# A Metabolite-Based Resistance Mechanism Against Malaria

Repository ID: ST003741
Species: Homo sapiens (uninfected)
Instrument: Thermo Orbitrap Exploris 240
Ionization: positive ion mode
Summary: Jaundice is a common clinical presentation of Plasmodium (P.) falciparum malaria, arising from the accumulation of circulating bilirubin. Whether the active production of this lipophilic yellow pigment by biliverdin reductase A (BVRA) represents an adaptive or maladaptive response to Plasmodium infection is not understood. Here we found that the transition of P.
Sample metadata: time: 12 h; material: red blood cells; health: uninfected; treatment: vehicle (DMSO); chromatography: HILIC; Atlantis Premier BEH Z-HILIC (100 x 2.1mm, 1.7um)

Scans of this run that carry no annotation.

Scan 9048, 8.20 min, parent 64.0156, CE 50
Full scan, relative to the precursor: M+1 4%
60.0478  999
56.2292  844
43.9978  814
51.7428  802

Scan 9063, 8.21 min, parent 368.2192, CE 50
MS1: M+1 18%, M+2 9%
58.2795  999
108.7791  920

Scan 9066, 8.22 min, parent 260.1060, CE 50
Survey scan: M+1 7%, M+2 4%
201.0933  999
142.0194  395
144.2585  363
93.3181  342
54.4617  315
81.3302  307
57.4709  298
180.8093  292
80.1830  280

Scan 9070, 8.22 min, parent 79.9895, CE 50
50.1622  999
48.7293  998
40.9544  959
62.5523  948
45.4610  893

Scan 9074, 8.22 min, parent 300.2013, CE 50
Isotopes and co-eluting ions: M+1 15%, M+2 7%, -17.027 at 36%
206.7179  999
281.4782  922
241.3971  809
77.5283  717
66.6936  709
187.2384  665

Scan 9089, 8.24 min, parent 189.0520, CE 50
102.8940  999
180.0609  991
115.2608  987
102.0328  925

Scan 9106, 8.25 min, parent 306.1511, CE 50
260.1438  999
56.0136  732
223.8010  708
130.9552  697

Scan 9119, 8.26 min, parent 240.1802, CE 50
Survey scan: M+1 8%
95.3399  999
90.3822  718
143.1785  704
77.9562  671
195.1965  603
143.3006  601

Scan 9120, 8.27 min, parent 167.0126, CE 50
84.9596  999
51.2246  481
77.6799  447
109.4028  443

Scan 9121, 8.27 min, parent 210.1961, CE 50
151.0395  999
195.7205  846
151.6780  845
139.1231  816
88.3516  736
142.1418  702

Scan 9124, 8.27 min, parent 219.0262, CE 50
133.5236  999
93.4250  979
135.3347  961
169.7287  931

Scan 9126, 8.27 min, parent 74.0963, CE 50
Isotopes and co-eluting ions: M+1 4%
74.0964  999
46.0650  106

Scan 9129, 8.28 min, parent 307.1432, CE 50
257.7093  999
83.0023  977
83.5314  964
276.0980  964
79.1568  958
118.2015  904
82.5408  871
56.2024  866
56.3431  789

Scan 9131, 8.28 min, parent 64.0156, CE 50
61.6830  999
49.1578  988
44.5304  986
44.8183  983
40.2929  982
49.7377  945
49.4034  939
57.8110  925
44.4047  911
55.6135  903
48.3586  902
53.6178  894
45.9756  883
50.8776  883
51.1070  882
53.7371  880
43.0343  874
47.0009  844
45.0340  827
42.9643  823
46.0104  823
50.0190  792
46.9257  781

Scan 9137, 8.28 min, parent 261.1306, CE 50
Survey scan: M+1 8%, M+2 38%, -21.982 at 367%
86.0960  999
261.1290  816
245.0859  679
139.1668  645
90.0340  580
208.0546  559
77.0943  548

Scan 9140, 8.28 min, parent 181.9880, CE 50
139.1234  999
111.0920  257
70.0652  213
121.5512  209
45.2532  177

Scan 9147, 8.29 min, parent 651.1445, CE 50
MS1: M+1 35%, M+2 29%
615.1680  999
483.1280  465
557.1612  433
498.1500  432
497.1416  411
651.1485  296
542.1447  281
482.1216  245
541.1349  241
592.1364  185
616.1798  177
481.1195  150
556.1576  140
600.1422  126
468.1012  119
499.4681  88
523.3635  88
84.9487  82
496.1364  82
269.1909  78

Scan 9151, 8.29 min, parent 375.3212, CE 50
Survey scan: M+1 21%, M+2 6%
78.6939  999
357.4549  962
62.4579  893

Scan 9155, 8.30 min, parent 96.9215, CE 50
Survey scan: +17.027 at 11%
73.7374  999
55.3543  917
90.9415  904
51.8513  881
53.1117  849
52.7761  815
46.0004  766

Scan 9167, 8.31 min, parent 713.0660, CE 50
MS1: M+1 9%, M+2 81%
200.9023  999
228.4176  927
120.7475  874
150.5425  782
194.3156  764

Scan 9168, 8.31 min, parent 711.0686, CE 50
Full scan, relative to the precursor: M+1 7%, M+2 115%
578.4947  999
507.3725  922
108.9041  892
453.2392  881

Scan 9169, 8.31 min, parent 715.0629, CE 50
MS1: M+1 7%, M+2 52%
332.1661  999
94.2690  958
438.2765  950
602.0828  917
146.6307  903
98.6577  902

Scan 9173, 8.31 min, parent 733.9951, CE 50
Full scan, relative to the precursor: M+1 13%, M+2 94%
564.4786  999
249.2404  992
436.1238  982
123.1554  840

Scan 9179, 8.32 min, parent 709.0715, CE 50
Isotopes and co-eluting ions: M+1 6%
76.4520  999
160.3343  900
92.1205  898
145.6831  864
107.8468  844

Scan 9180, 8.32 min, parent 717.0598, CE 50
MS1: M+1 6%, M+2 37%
107.0172  999
385.3824  978
161.8569  856
110.0583  821

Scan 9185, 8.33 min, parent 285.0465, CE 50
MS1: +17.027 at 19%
235.2754  999
261.5208  994
52.9615  992
63.8750  937
233.0392  928
96.5636  927
50.3135  925
68.6116  898

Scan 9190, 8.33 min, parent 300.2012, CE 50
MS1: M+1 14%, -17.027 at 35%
66.9801  999
98.1092  971
131.2004  841
60.5697  814

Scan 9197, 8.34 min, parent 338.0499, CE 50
67.7241  999
52.8624  918
141.9627  905
54.7157  843
99.6332  842
71.2584  822
157.4415  810
56.8778  799
55.4746  779
52.9477  779

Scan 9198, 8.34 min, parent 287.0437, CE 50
180.0806  999
168.9698  507
99.2001  504
63.9689  493
247.6271  458

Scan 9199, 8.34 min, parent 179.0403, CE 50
65.0552  999
165.5161  949
77.1243  887
61.5981  860
51.5747  824
170.6987  817
89.1265  811
86.4522  799

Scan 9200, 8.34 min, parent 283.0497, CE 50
99.1441  999
62.2068  977
141.0826  972
182.0970  885
182.6854  864

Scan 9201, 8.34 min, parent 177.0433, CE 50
89.0229  999
78.0539  914
75.0979  913
49.0605  894
46.0128  868

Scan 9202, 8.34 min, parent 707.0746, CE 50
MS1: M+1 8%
461.9852  999
95.0698  951
482.9409  880
89.1174  822

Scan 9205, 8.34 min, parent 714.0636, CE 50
177.1090  999
242.9327  992
133.1982  929

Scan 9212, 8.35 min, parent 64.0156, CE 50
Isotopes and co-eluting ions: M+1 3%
42.5149  999

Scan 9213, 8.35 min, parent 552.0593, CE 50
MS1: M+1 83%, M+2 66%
187.9458  999
277.2589  986
304.4159  907
97.7837  863
72.5745  843

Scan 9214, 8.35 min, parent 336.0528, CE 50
67.6824  999
315.2766  878
90.7063  864

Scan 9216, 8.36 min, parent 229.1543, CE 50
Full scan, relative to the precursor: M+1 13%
229.1561  999
142.0862  827
70.0652  606
110.0314  602
57.9849  550
71.0903  536

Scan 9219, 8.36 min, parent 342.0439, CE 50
76.9350  999
151.1755  975
333.4020  971
314.7516  869

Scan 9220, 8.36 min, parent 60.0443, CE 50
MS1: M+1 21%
60.0443  999
43.0178  350
42.0336  27

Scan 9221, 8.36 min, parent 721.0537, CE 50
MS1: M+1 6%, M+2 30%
139.0460  999
355.4147  963
108.9103  938
348.3403  905

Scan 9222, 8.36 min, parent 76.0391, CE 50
49.4142  999

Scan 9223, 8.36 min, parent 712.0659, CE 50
108.0627  999
170.0877  902
607.2612  872

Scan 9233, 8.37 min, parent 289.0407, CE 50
53.0551  999
269.7358  954
94.9363  946
94.0118  823

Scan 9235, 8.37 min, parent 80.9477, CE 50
80.9475  999
66.3568  200
44.9420  179
70.4507  177

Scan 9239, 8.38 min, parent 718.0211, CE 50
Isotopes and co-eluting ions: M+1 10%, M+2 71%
346.6789  999
96.9883  889
148.0669  864
81.8532  846

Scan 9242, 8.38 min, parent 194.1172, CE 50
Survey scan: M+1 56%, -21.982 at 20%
135.0439  999
194.1170  665
58.0651  186
107.0491  165

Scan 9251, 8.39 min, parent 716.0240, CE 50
92.1278  999
128.9712  866
354.9896  864

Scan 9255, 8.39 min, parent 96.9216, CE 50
93.9657  999
41.3300  879
46.4827  873
56.8182  860
47.8440  831

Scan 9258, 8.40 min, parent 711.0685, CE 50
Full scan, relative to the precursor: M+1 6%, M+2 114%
163.1815  999
133.0818  853
412.0583  810
271.9325  775

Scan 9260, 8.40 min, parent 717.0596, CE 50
166.9335  999
458.3341  965
207.4206  958
79.5632  954
324.6180  933
159.7201  929
283.4055  853
